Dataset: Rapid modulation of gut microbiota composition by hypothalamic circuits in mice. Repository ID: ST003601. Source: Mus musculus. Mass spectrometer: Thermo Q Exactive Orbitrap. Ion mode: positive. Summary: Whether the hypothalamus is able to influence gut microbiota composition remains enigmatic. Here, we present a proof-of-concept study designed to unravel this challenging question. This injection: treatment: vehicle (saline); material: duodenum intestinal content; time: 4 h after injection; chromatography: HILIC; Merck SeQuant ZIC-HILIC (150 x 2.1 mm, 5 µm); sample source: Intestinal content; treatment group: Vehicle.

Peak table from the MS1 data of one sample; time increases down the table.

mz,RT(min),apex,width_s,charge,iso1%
120.081,4.84,4.1e5,20,1,8
172.060,4.84,3.8e5,16,-,-
243.170,4.84,3.7e5,20,-,-
129.066,4.84,1.8e5,46,-,-
171.076,4.84,1.7e5,20,-,-
182.081,4.84,1.5e5,26,-,-
84.044,4.84,1.2e5,179,-,-
273.123,4.84,1.0e5,20,-,-
147.076,4.84,9.4e4,23,-,-
297.155,4.84,9.4e4,13,-,-
676.333,4.84,7.0e4,13,-,-
340.125,4.84,6.4e4,13,-,-
589.351,4.84,5.5e4,23,-,-
294.227,4.84,5.5e4,153,-,-
302.171,4.84,5.2e4,16,-,-
474.256,4.84,5.2e4,13,-,-
170.081,4.84,4.9e4,36,-,-
121.065,4.84,4.7e4,95,-,-
86.023,4.84,4.4e4,242,-,-
190.085,4.84,4.0e4,16,-,-
76.076,4.84,3.7e4,46,-,-
374.316,4.84,3.6e4,13,-,-
220.100,4.90,1.7e6,16,1,9
132.102,4.90,1.6e6,98,-,-
130.159,4.90,1.6e6,20,-,-
100.076,4.90,1.4e6,29,-,-
151.061,4.90,1.3e6,95,-,-
146.980,4.90,1.2e6,81,-,-
118.086,4.90,1.1e6,65,-,-
247.129,4.90,9.2e5,16,1,11
162.058,4.90,8.5e5,26,-,-
90.055,4.90,8.1e5,225,-,-
229.118,4.90,7.6e5,16,-,-
334.160,4.90,4.1e5,13,-,-
72.081,4.90,4.1e5,85,-,-
88.076,4.90,3.9e5,42,-,-
166.123,4.90,3.4e5,16,-,-
146.154,4.90,2.8e5,23,-,-
168.065,4.90,2.7e5,26,-,-
224.107,4.90,1.5e5,16,-,-
371.228,4.90,1.5e5,16,-,-
124.076,4.90,1.3e5,33,-,-
190.107,4.90,1.3e5,20,-,-
79.990,4.90,1.2e5,52,-,-
390.321,4.90,1.2e5,23,-,-
141.113,4.90,1.2e5,36,-,-
300.326,4.90,1.2e5,16,-,-
186.076,4.90,9.1e4,20,-,-
184.060,4.90,8.9e4,23,-,-
159.124,4.90,8.7e4,39,-,-
585.324,4.90,8.6e4,20,-,-
503.246,4.90,8.0e4,20,-,-
272.295,4.90,7.7e4,26,-,-
150.055,4.90,7.3e4,23,-,-
520.272,4.90,7.2e4,16,-,-
498.325,4.90,6.3e4,29,-,-
209.201,4.90,6.3e4,13,-,-
430.229,4.90,5.9e4,13,-,-
575.372,4.90,5.9e4,26,-,-
285.144,4.90,4.9e4,13,-,-
231.170,4.90,4.4e4,29,-,-
312.180,4.90,4.0e4,26,-,-
406.270,4.90,4.0e4,20,-,-
131.016,4.90,3.9e4,72,-,-
213.123,4.90,3.8e4,29,-,-
529.295,4.90,3.7e4,26,-,-
286.310,4.95,1.4e6,16,1,16
74.096,4.95,1.1e6,150,1,5
206.084,4.95,1.1e6,20,1,9
176.118,4.95,8.7e5,20,1,10
102.091,4.95,6.2e5,23,-,-
512.467,4.95,5.1e5,13,-,-
740.522,4.95,3.8e5,20,1,46
232.118,4.95,3.4e5,23,-,-
361.171,4.95,2.2e5,23,-,-
757.549,4.95,1.8e5,16,1,38
144.065,4.95,1.6e5,36,-,-
742.536,4.95,1.6e5,20,1,35
66.034,4.95,1.6e5,307,-,-
160.133,4.95,1.6e5,20,-,-
196.133,4.95,9.7e4,39,-,-
103.955,4.95,9.6e4,72,-,-
470.261,4.95,9.4e4,16,-,-
210.091,4.95,8.0e4,20,-,-
123.085,4.95,7.9e4,36,-,-
274.140,4.95,7.2e4,16,-,-
130.061,4.95,7.1e4,23,-,-
166.065,4.95,7.0e4,29,-,-
128.071,4.95,6.5e4,36,-,-
293.185,4.95,6.1e4,23,-,-
217.118,4.95,6.0e4,23,-,-
144.138,4.95,5.9e4,52,-,-
291.101,4.95,5.7e4,13,-,-
333.217,4.95,5.4e4,26,-,-
196.097,4.95,5.1e4,33,-,-
269.149,4.95,5.0e4,16,-,-
378.198,4.95,4.8e4,20,-,-
122.027,4.95,4.8e4,52,-,-
215.102,4.95,4.6e4,13,-,-
126.066,4.95,4.2e4,39,-,-
